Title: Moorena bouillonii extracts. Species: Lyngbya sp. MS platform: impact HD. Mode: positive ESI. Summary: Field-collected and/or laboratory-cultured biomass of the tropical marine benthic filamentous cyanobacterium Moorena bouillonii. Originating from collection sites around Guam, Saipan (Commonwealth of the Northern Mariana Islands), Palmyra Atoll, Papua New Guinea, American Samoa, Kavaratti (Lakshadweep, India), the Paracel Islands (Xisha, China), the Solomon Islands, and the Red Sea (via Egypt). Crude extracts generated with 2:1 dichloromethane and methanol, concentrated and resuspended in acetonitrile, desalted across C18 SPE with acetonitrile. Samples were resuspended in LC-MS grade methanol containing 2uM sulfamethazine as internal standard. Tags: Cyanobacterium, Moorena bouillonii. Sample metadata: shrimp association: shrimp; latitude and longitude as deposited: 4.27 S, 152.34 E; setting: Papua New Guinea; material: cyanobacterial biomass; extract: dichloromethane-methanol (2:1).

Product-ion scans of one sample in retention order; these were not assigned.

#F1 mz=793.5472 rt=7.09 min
strong, > 50 %: [509.3062, 793.5474]
medium, 15–50 %: [510.3112]
weak, ≤ 15 %: [243.0675, 325.2641, 487.3290, 511.3071]

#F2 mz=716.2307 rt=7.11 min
strong, > 50 %: [237.0641, 355.0616, 359.0200]
medium, 15–50 %: [223.0468, 284.9975, 299.0508, 356.0630, 371.0922, 429.0833, 627.2353]

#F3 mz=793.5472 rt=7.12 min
strong, > 50 %: [509.3065, 793.5466]
medium, 15–50 %: [510.3099]
weak, ≤ 15 %: [325.2629, 326.2655, 487.3280, 511.3140]

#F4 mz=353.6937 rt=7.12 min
strong, > 50 %: [237.1051, 243.1058]
medium, 15–50 %: [229.1058, 236.0976, 245.1029, 266.1099]
weak, ≤ 15 %: [231.1052, 238.1113, 244.1096, 257.1039]

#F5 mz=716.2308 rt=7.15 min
strong, > 50 %: [237.0640, 355.0613, 359.0203, 627.2366]
medium, 15–50 %: [223.0473, 284.9976, 299.0500, 356.0608, 371.0915, 667.2708]

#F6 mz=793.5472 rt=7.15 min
strong, > 50 %: [509.3063, 793.5467]
medium, 15–50 %: [510.3085]
weak, ≤ 15 %: [325.2638, 326.2661, 487.3230, 511.3065, 737.5168, 791.5432]

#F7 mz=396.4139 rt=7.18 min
strong, > 50 %: [396.4134]
weak, ≤ 15 %: [102.0633, 134.0702, 144.1160, 157.0793, 158.1301, 172.1492, 326.3329, 327.3339, 394.3390]

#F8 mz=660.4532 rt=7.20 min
strong, > 50 %: [370.2431, 406.2208]
medium, 15–50 %: [371.2462, 372.2408, 408.2191]
weak, ≤ 15 %: [407.2247, 592.4502, 628.4265, 630.4223, 660.4520]

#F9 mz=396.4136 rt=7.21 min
strong, > 50 %: [396.4136]
medium, 15–50 %: [144.1137]
weak, ≤ 15 %: [83.0537, 88.0436, 109.0741, 145.1187, 163.0542, 326.3339, 394.3409, 394.3976]

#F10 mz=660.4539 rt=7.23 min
strong, > 50 %: [370.2437, 406.2207]
medium, 15–50 %: [371.2488, 372.2404, 407.2214, 408.2171, 592.4503, 628.4220]
weak, ≤ 15 %: [409.2242, 660.4502]

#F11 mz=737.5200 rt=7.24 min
strong, > 50 %: [737.5200]
medium, 15–50 %: [509.3069]
weak, ≤ 15 %: [311.2474, 325.2622, 326.2689, 469.2756, 510.3101, 561.4897, 735.4263, 735.5081]

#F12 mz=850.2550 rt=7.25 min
strong, > 50 %: [355.0613]
medium, 15–50 %: [223.0479, 284.9986, 299.0505, 356.0618, 357.0593, 359.0198, 371.0928, 429.0830]
weak, ≤ 15 %: [372.0933]

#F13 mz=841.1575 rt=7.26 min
strong, > 50 %: [841.1573]
weak, ≤ 15 %: [167.0358, 300.0456, 355.0585, 356.0581, 357.0655, 372.2606, 415.0293, 418.9930, 475.0022]

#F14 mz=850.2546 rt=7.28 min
strong, > 50 %: [355.0614]
medium, 15–50 %: [223.0475, 284.9973, 299.0510, 356.0625, 357.0597, 359.0208, 371.0938, 429.0833]
weak, ≤ 15 %: [281.0390]

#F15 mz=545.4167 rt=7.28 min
strong, > 50 %: [191.0853]
medium, 15–50 %: [543.4370, 545.4174]
weak, ≤ 15 %: [192.0886, 223.1147, 267.1065, 291.1815, 542.4154, 542.5644, 543.5618]

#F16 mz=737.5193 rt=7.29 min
strong, > 50 %: [737.5206]
medium, 15–50 %: [325.2620, 509.3055]
weak, ≤ 15 %: [311.2473, 326.2676, 469.2754, 470.2742, 510.3127, 561.4825, 735.5318]

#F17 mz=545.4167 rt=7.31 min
strong, > 50 %: [191.0856]
medium, 15–50 %: [545.4148]
weak, ≤ 15 %: [192.0887, 209.0962, 223.1173, 267.1071, 291.1841, 542.5610, 543.4351, 543.5618]

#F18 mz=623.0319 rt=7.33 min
strong, > 50 %: [540.0040, 623.0315]
medium, 15–50 %: [393.9639, 455.9826, 475.9895, 477.9856, 558.0157]
weak, ≤ 15 %: [331.9445, 413.9714, 415.9654]

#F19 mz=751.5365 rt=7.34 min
strong, > 50 %: [751.5359]
weak, ≤ 15 %: [311.2478, 313.2680, 469.2677, 495.2882, 496.2922, 497.3063, 498.3097, 748.5315, 749.5270]

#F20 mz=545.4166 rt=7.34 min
strong, > 50 %: [191.0854]
medium, 15–50 %: [192.0911, 542.5624, 543.4361, 543.5718]
weak, ≤ 15 %: [100.0837, 267.1096, 291.1812, 542.4141, 543.3996]

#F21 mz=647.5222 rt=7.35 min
strong, > 50 %: [235.1153]
medium, 15–50 %: [236.1191]
weak, ≤ 15 %: [149.0706, 207.0793, 263.1489, 319.2135, 370.2403, 390.2563, 406.2194, 645.5095]

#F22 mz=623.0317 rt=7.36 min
strong, > 50 %: [540.0049, 623.0323]
medium, 15–50 %: [393.9646, 455.9847, 475.9908, 477.9859, 558.0154]
weak, ≤ 15 %: [331.9442, 413.9714, 415.9681]

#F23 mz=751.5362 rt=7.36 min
strong, > 50 %: [751.5365]
medium, 15–50 %: [495.2903]
weak, ≤ 15 %: [311.2487, 313.2613, 314.2657, 469.2785, 496.2951, 497.3024, 498.3051, 749.4227]

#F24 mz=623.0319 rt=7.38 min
strong, > 50 %: [540.0045, 623.0318]
medium, 15–50 %: [393.9644, 455.9823, 475.9903, 477.9854, 558.0151]
weak, ≤ 15 %: [331.9446, 413.9717, 415.9666]

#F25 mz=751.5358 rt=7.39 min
strong, > 50 %: [751.5359]
weak, ≤ 15 %: [311.2466, 313.2619, 469.2686, 495.2917, 496.2955, 497.3064, 498.3055, 748.5281, 749.5247]

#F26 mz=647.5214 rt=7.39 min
strong, > 50 %: [235.1155]
medium, 15–50 %: [207.0814, 319.2143, 390.2543]
weak, ≤ 15 %: [149.0710, 236.1185, 263.1483, 346.2630, 370.2440, 645.5090]

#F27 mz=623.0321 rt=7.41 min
strong, > 50 %: [540.0042, 623.0317]
medium, 15–50 %: [393.9639, 475.9891, 477.9854, 558.0156]
weak, ≤ 15 %: [413.9708, 415.9673, 455.9835, 541.0081]

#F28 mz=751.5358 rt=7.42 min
strong, > 50 %: [751.5363]
weak, ≤ 15 %: [237.2061, 311.2475, 312.2545, 313.2581, 469.2723, 495.2899, 496.2906, 497.3040, 498.3086]

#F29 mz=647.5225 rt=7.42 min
strong, > 50 %: [207.0804, 235.1164, 390.2562]
medium, 15–50 %: [149.0704, 177.1047, 319.2160, 346.2627, 645.5109]
weak, ≤ 15 %: [236.1201, 347.2623]

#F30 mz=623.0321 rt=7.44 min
strong, > 50 %: [540.0038, 623.0316]
medium, 15–50 %: [393.9645, 455.9832, 475.9897, 477.9852, 558.0150]
weak, ≤ 15 %: [413.9703, 415.9669, 541.0070]

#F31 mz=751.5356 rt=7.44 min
strong, > 50 %: [751.5342]
medium, 15–50 %: [495.2905]
weak, ≤ 15 %: [203.0357, 311.2490, 496.2916, 497.3078, 498.3037, 705.5029, 749.4295, 749.5157]

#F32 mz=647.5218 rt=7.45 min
strong, > 50 %: [207.0811, 390.2549]
medium, 15–50 %: [177.1041, 346.2622, 372.2437, 645.5001]
weak, ≤ 15 %: [208.0843, 319.2119, 347.2664, 644.5349]

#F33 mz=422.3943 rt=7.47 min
strong, > 50 %: [140.0829]
medium, 15–50 %: [95.0562, 122.0695, 123.0547]
weak, ≤ 15 %: [81.0376, 98.0318, 112.0850, 123.0140, 141.0868, 356.2272]

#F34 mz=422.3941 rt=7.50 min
strong, > 50 %: [140.0833]
medium, 15–50 %: [122.0699, 123.0548]
weak, ≤ 15 %: [95.0562, 112.0835, 123.0148, 141.0862, 237.0965, 356.2285, 370.2406]

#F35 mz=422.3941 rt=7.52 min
strong, > 50 %: [140.0832]
medium, 15–50 %: [95.0555, 122.0708, 123.0547]
weak, ≤ 15 %: [81.0381, 98.0312, 105.0408, 112.0852, 141.0867, 356.2258]

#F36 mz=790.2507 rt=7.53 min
strong, > 50 %: [237.0639, 299.0506, 355.0610]
medium, 15–50 %: [281.0387, 300.0500, 356.0623, 357.0583, 359.0220, 371.0941, 429.0828]

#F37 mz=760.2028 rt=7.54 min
strong, > 50 %: [223.0471, 299.0504, 355.0621]
medium, 15–50 %: [225.0270, 281.0398, 284.9970, 300.0507, 356.0612, 371.0938, 429.0820]

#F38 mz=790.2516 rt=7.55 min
strong, > 50 %: [237.0642, 299.0501, 355.0605]
medium, 15–50 %: [223.0463, 238.0651, 284.9981, 356.0628, 359.0210, 371.0938, 429.0833]

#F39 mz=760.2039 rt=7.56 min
strong, > 50 %: [223.0479, 299.0502, 355.0615]
medium, 15–50 %: [225.0264, 284.9965, 356.0620, 357.0601, 359.0220, 371.0922, 429.0835]

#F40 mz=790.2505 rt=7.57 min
strong, > 50 %: [237.0642, 299.0499, 355.0617]
medium, 15–50 %: [223.0461, 284.9985, 356.0637, 357.0590, 359.0209, 371.0931, 429.0838]

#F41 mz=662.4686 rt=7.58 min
strong, > 50 %: [370.2433, 406.2215]
medium, 15–50 %: [340.3134, 371.2472, 372.2411, 407.2227, 408.2202, 630.4428]
weak, ≤ 15 %: [594.4647, 662.4694]

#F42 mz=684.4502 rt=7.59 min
strong, > 50 %: [370.2428, 648.4725]
medium, 15–50 %: [371.2469, 372.2411, 649.4725, 650.4750]
weak, ≤ 15 %: [334.2641, 340.3098, 406.2209, 612.4955]

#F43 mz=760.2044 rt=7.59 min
strong, > 50 %: [223.0490, 299.0507, 355.0620]
medium, 15–50 %: [225.0271, 281.0396, 284.9973, 300.0491, 356.0616, 359.0207, 371.0932]

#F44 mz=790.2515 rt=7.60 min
strong, > 50 %: [237.0640, 299.0511, 355.0614, 359.0207]
medium, 15–50 %: [238.0650, 284.9985, 356.0619, 357.0609, 371.0936, 429.0829]

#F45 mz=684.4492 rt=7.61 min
strong, > 50 %: [370.2435]
medium, 15–50 %: [371.2463, 372.2411, 406.2214, 648.4731, 649.4780, 650.4732]
weak, ≤ 15 %: [334.2636, 408.2215, 612.4986]

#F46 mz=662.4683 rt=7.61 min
strong, > 50 %: [370.2426, 406.2210, 408.2185]
medium, 15–50 %: [371.2471, 372.2423, 407.2251, 630.4362]
weak, ≤ 15 %: [409.2224, 594.4650, 662.4670]

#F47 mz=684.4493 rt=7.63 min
strong, > 50 %: [370.2437]
medium, 15–50 %: [371.2469, 372.2405, 406.2213, 648.4735, 649.4751, 650.4776]
weak, ≤ 15 %: [334.2631, 408.2174, 682.4367]

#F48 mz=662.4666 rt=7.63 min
strong, > 50 %: [370.2420, 406.2204, 408.2191]
medium, 15–50 %: [371.2454, 372.2417, 407.2237, 409.2209, 594.4653]
weak, ≤ 15 %: [338.2928, 630.4373]

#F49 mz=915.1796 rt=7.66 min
strong, > 50 %: [915.1789]
weak, ≤ 15 %: [167.0348, 299.0507, 301.0505, 355.0624, 356.0610, 417.0333, 418.9872, 474.9966, 476.9975]

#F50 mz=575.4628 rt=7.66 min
strong, > 50 %: [319.2138, 575.4625]
medium, 15–50 %: [535.2658]
weak, ≤ 15 %: [320.2181, 536.2761, 572.4982, 572.5792, 573.4477, 573.4835, 573.5882]

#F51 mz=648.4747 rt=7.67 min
strong, > 50 %: [336.2790, 372.2587]
medium, 15–50 %: [337.2837, 373.2609, 374.2589, 612.4974, 613.5030, 648.4713]
weak, ≤ 15 %: [235.1140, 338.2988]

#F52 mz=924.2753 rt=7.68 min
strong, > 50 %: [355.0623]
medium, 15–50 %: [223.0466, 299.0507, 356.0611, 357.0594, 359.0216, 371.0932, 429.0836]
weak, ≤ 15 %: [430.0852, 445.1119]

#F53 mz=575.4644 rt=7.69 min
strong, > 50 %: [319.2150, 575.4634]
medium, 15–50 %: [535.2697]
weak, ≤ 15 %: [123.0157, 195.0827, 320.2173, 536.2751, 572.5781, 573.4032, 573.4797]

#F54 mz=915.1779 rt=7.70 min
strong, > 50 %: [915.1776]
weak, ≤ 15 %: [123.0147, 167.0325, 299.0477, 359.0194, 476.9933, 491.0469, 564.0893, 565.0718]

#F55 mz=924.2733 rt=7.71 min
strong, > 50 %: [355.0618]
medium, 15–50 %: [223.0472, 299.0511, 356.0627, 357.0594, 359.0211, 371.0923, 372.0940, 429.0833, 445.1153]

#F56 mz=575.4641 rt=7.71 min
strong, > 50 %: [319.2138, 575.4628]
weak, ≤ 15 %: [197.0595, 320.2192, 535.2703, 536.2729, 572.4597, 572.5743, 573.4762, 573.5922]

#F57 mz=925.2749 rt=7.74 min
strong, > 50 %: [355.0610]
medium, 15–50 %: [223.0473, 284.9979, 299.0507, 356.0623, 357.0604, 359.0214, 371.0930, 429.0828, 430.0818]

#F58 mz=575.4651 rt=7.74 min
strong, > 50 %: [319.2144, 575.4608]
medium, 15–50 %: [535.2626]
weak, ≤ 15 %: [320.2142, 536.2721, 572.4767, 572.5127, 572.5859, 573.4498, 573.4752]

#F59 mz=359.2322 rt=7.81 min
strong, > 50 %: [359.2327]
weak, ≤ 15 %: [359.1765]

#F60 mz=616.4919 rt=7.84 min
strong, > 50 %: [616.4930]
medium, 15–50 %: [376.2742, 540.0073]
weak, ≤ 15 %: [351.9571, 358.2271, 393.9684, 455.9810, 477.9851, 558.0145, 614.4749]

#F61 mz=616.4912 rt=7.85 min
strong, > 50 %: [616.4901]
medium, 15–50 %: [540.0045]
weak, ≤ 15 %: [358.2274, 376.2735, 393.9666, 455.9796, 477.9836, 558.0162, 613.5455, 614.5150]

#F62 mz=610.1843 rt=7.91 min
strong, > 50 %: [284.9993, 355.0597]
medium, 15–50 %: [73.0131, 239.0788, 299.0521, 356.0654, 357.0619]
weak, ≤ 15 %: [167.0354, 221.0688, 281.0407]

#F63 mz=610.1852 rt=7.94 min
strong, > 50 %: [284.9978, 299.0526, 355.0634]
medium, 15–50 %: [221.0677, 239.0797, 285.9987, 356.0610, 357.0590, 415.0281, 418.9908]

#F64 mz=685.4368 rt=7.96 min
strong, > 50 %: [685.4368]
weak, ≤ 15 %: [685.5501]

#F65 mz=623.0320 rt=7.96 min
strong, > 50 %: [540.0046, 623.0312]
medium, 15–50 %: [393.9633, 475.9890, 477.9845, 558.0142]
weak, ≤ 15 %: [331.9438, 415.9666, 455.9811, 621.5068]

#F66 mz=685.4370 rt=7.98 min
strong, > 50 %: [685.4365]

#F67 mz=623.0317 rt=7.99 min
strong, > 50 %: [540.0037, 623.0319]
medium, 15–50 %: [393.9645, 455.9838, 475.9909, 477.9855, 558.0153]
weak, ≤ 15 %: [413.9730, 415.9673, 541.0039]

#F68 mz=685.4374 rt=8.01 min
strong, > 50 %: [685.4371]

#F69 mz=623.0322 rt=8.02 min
strong, > 50 %: [540.0035, 623.0329]
medium, 15–50 %: [393.9639, 455.9846, 475.9894, 477.9865, 558.0159]
weak, ≤ 15 %: [331.9444, 413.9715, 541.0048]

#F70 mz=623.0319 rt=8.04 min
strong, > 50 %: [540.0042, 623.0317]
medium, 15–50 %: [393.9649, 455.9831, 477.9863, 558.0146]
weak, ≤ 15 %: [331.9454, 413.9710, 415.9662, 475.9903]

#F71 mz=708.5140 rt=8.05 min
strong, > 50 %: [495.2632, 551.3280, 607.3907, 663.4557]
medium, 15–50 %: [439.1991, 496.2657, 552.3312, 608.3937, 664.4555]
weak, ≤ 15 %: [665.4634]

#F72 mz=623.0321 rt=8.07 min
strong, > 50 %: [540.0048, 623.0317]
medium, 15–50 %: [393.9626, 455.9842, 475.9904, 477.9874, 558.0135]
weak, ≤ 15 %: [413.9709, 415.9680, 541.0087]

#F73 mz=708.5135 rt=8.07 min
strong, > 50 %: [495.2646, 551.3271, 607.3922, 663.4545]
medium, 15–50 %: [496.2663, 552.3315, 608.3939, 664.4592]
weak, ≤ 15 %: [439.1996, 609.3959]

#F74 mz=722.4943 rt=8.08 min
strong, > 50 %: [685.4374]
medium, 15–50 %: [686.4407]
weak, ≤ 15 %: [495.2632, 496.2671, 551.3271, 552.3313, 607.3917, 608.3958, 663.4551, 664.4576]

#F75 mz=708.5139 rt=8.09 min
strong, > 50 %: [495.2646, 551.3291, 607.3917, 663.4552]
medium, 15–50 %: [439.1990, 496.2655, 552.3295, 608.3934, 664.4575]
weak, ≤ 15 %: [609.3983]

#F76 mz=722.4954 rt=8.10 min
strong, > 50 %: [685.4370]
medium, 15–50 %: [686.4411]
weak, ≤ 15 %: [495.2632, 496.2660, 551.3275, 552.3318, 607.3912, 608.3943, 663.4532, 664.4595]

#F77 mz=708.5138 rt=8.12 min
strong, > 50 %: [495.2646, 551.3258, 607.3911, 663.4565]
medium, 15–50 %: [439.1990, 496.2653, 552.3284, 608.3924, 664.4607]
weak, ≤ 15 %: [370.2443]

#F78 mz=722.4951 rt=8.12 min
strong, > 50 %: [685.4373]
medium, 15–50 %: [686.4407]
weak, ≤ 15 %: [495.2645, 496.2657, 551.3285, 552.3289, 607.3916, 608.3946, 663.4527, 664.4567]

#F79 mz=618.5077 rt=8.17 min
strong, > 50 %: [540.0040, 618.5072]
medium, 15–50 %: [393.9627, 455.9846, 475.9923, 477.9845, 558.0159]
weak, ≤ 15 %: [331.9461, 376.2755, 413.9705]

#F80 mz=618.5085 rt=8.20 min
strong, > 50 %: [540.0046, 618.5078]
medium, 15–50 %: [477.9859, 558.0135]
weak, ≤ 15 %: [239.0758, 376.2776, 393.9632, 413.9701, 455.9797, 475.9886]

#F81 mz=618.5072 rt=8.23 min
strong, > 50 %: [540.0042, 618.5068]
medium, 15–50 %: [239.0741, 393.9677, 455.9850, 475.9896, 477.9835, 558.0159]
weak, ≤ 15 %: [376.2759, 415.9664]

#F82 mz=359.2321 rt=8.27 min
strong, > 50 %: [359.2338]

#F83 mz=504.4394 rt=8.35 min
strong, > 50 %: [222.1320]
medium, 15–50 %: [126.0299, 194.1364, 223.1344]
weak, ≤ 15 %: [100.0090, 123.0911, 138.0672, 195.1393, 223.0795, 501.3302]

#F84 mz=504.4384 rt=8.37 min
strong, > 50 %: [222.1333]
medium, 15–50 %: [194.1358, 204.1219, 223.1344]
weak, ≤ 15 %: [100.0103, 121.0769, 124.0497, 126.0281, 138.0327, 192.1182]

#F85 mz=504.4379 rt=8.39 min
strong, > 50 %: [222.1323]
medium, 15–50 %: [126.0301, 194.1369, 223.1355]
weak, ≤ 15 %: [100.0109, 123.0903, 124.0494, 135.0925, 151.0899, 176.1221]

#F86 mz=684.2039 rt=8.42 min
strong, > 50 %: [239.0807, 355.0610, 359.0202, 429.0833]
medium, 15–50 %: [149.0225, 167.0346, 225.0267, 299.0494, 341.0090, 360.0214]

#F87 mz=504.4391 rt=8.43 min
strong, > 50 %: [222.1322]
weak, ≤ 15 %: [124.0500, 126.0284, 153.1073, 194.1346, 204.1242, 205.1026, 223.1368, 501.3615, 501.3951]

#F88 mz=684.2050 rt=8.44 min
strong, > 50 %: [355.0620, 359.0209, 429.0821]
medium, 15–50 %: [167.0346, 225.0272, 239.0800, 299.0499, 341.0093, 360.0230, 430.0809]

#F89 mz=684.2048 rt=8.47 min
strong, > 50 %: [355.0620, 359.0196, 429.0829]
medium, 15–50 %: [167.0342, 225.0277, 239.0796, 299.0501, 341.0088, 360.0188, 430.0829]

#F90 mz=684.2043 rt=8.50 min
strong, > 50 %: [239.0804, 355.0612, 359.0201, 429.0836]
medium, 15–50 %: [221.0680, 225.0275, 299.0507, 341.0094, 360.0203, 430.0844]

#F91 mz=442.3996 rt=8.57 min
strong, > 50 %: [442.3996]
weak, ≤ 15 %: [123.0133, 163.0512, 183.0415, 193.0655, 197.0618, 235.1177, 255.1039, 293.1249, 426.3650]

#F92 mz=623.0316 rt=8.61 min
strong, > 50 %: [540.0035, 623.0318]
medium, 15–50 %: [393.9641, 475.9933, 477.9845, 558.0149, 620.3868]
weak, ≤ 15 %: [239.0730, 413.9693, 455.9791]

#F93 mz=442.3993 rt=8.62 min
strong, > 50 %: [442.3999]
weak, ≤ 15 %: [123.0160, 138.0431, 179.0845, 181.0626, 183.0422, 195.0803, 197.0620, 223.0765, 353.1802]

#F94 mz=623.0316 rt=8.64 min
strong, > 50 %: [540.0038, 623.0325]
medium, 15–50 %: [455.9818, 477.9853, 558.0162, 620.3888]
weak, ≤ 15 %: [239.0744, 393.9632, 413.9728, 475.9893]

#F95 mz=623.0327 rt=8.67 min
strong, > 50 %: [540.0036, 623.0336]
medium, 15–50 %: [393.9643, 455.9824, 475.9892, 477.9850, 558.0165, 620.3861]
weak, ≤ 15 %: [239.0739, 541.0081]

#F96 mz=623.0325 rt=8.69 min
strong, > 50 %: [540.0048, 623.0312]
medium, 15–50 %: [393.9657, 475.9912, 477.9855, 558.0148, 620.3875]
weak, ≤ 15 %: [239.0732, 455.9825, 621.3911]

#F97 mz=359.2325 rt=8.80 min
strong, > 50 %: [359.2327]
weak, ≤ 15 %: [100.0810]

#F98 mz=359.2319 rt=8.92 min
strong, > 50 %: [359.2331]
weak, ≤ 15 %: [209.0596, 237.0965]

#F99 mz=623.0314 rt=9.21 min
strong, > 50 %: [540.0047, 623.0312]
medium, 15–50 %: [455.9837, 475.9911, 477.9867, 558.0148]
weak, ≤ 15 %: [393.9641, 413.9709, 415.9674, 541.0063]

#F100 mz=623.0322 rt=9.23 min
strong, > 50 %: [540.0035, 623.0318]
medium, 15–50 %: [393.9628, 455.9835, 475.9893, 477.9856, 558.0160]
weak, ≤ 15 %: [331.9435, 415.9677, 541.0071]

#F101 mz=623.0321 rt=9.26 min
strong, > 50 %: [540.0036, 623.0319]
medium, 15–50 %: [393.9640, 455.9830, 475.9893, 477.9859, 558.0157]
weak, ≤ 15 %: [331.9442, 413.9703, 415.9673]

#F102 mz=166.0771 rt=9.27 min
strong, > 50 %: [124.0615]
medium, 15–50 %: [107.0313]
weak, ≤ 15 %: [83.0291, 84.0120, 108.0148, 123.0668, 124.0403, 125.0468, 125.0661, 164.0991]

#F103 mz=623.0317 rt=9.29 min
strong, > 50 %: [540.0040, 623.0318]
medium, 15–50 %: [393.9634, 455.9835, 475.9901, 477.9860, 558.0143]
weak, ≤ 15 %: [331.9442, 413.9718, 415.9675]

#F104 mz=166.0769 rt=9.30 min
strong, > 50 %: [124.0612]
weak, ≤ 15 %: [83.0291, 84.0128, 107.0305, 109.0480, 123.0649, 125.0588, 126.0471, 148.0634, 149.0479]

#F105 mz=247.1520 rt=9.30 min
strong, > 50 %: [124.0613]
medium, 15–50 %: [148.0641]
weak, ≤ 15 %: [83.0290, 107.0333, 125.0648, 136.0375, 165.0947]

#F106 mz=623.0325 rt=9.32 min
strong, > 50 %: [540.0040, 623.0320]
medium, 15–50 %: [393.9631, 455.9835, 475.9897, 477.9856, 558.0162]
weak, ≤ 15 %: [331.9453, 413.9714, 415.9668]

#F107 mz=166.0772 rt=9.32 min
strong, > 50 %: [124.0611]
weak, ≤ 15 %: [83.0283, 95.0314, 107.0332, 122.0439, 122.0588, 123.0667, 125.0609, 148.0645, 149.0632]

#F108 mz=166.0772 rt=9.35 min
strong, > 50 %: [124.0611]
medium, 15–50 %: [83.0290]
weak, ≤ 15 %: [107.0318, 122.0574, 123.0521, 123.0648, 125.0631, 148.0629]

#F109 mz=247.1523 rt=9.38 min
strong, > 50 %: [124.0609]
medium, 15–50 %: [107.0331, 148.0642]
weak, ≤ 15 %: [66.9986, 125.0640, 165.0935, 189.0954, 190.0986, 204.0945, 205.0926]

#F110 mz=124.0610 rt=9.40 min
strong, > 50 %: [124.0608]
medium, 15–50 %: [83.0284, 107.0317]
weak, ≤ 15 %: [79.0221, 106.0364]

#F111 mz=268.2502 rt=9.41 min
strong, > 50 %: [226.2376]
weak, ≤ 15 %: [83.0530, 91.0236, 97.0724, 128.1150, 186.2022, 224.2205, 227.2370, 230.1228, 268.2501]

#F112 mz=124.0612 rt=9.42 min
strong, > 50 %: [124.0610]
medium, 15–50 %: [83.0281]
weak, ≤ 15 %: [106.0353, 107.0347, 122.0714]

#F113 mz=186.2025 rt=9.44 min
strong, > 50 %: [186.2024]
weak, ≤ 15 %: [74.0640, 142.1330, 145.0537, 157.0547, 171.0672, 172.0746]

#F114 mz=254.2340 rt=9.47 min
strong, > 50 %: [212.2202]
medium, 15–50 %: [254.2347]
weak, ≤ 15 %: [80.9149, 83.0542, 97.0710, 114.1009, 123.0899, 156.1523, 210.2059, 213.2247]

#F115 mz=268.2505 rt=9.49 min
strong, > 50 %: [226.2367]
medium, 15–50 %: [186.2021, 227.2405, 268.2508]
weak, ≤ 15 %: [97.0712, 100.0822, 148.0646, 158.1684, 187.2026]

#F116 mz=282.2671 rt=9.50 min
strong, > 50 %: [240.2537]
medium, 15–50 %: [241.2558, 282.2687]
weak, ≤ 15 %: [69.0347, 83.0526, 95.0555, 97.0708, 100.0812, 142.1379, 238.2393]

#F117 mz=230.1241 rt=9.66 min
strong, > 50 %: [124.0610, 230.1241]
medium, 15–50 %: [107.0325, 118.9401, 148.0632, 149.0602, 189.0950]
weak, ≤ 15 %: [116.9213, 128.9384, 150.9331]

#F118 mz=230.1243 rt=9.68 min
strong, > 50 %: [124.0614, 230.1250]
medium, 15–50 %: [107.0327, 118.9405, 148.0635, 149.0604]
weak, ≤ 15 %: [116.9238, 128.9351, 150.9345, 189.0934]
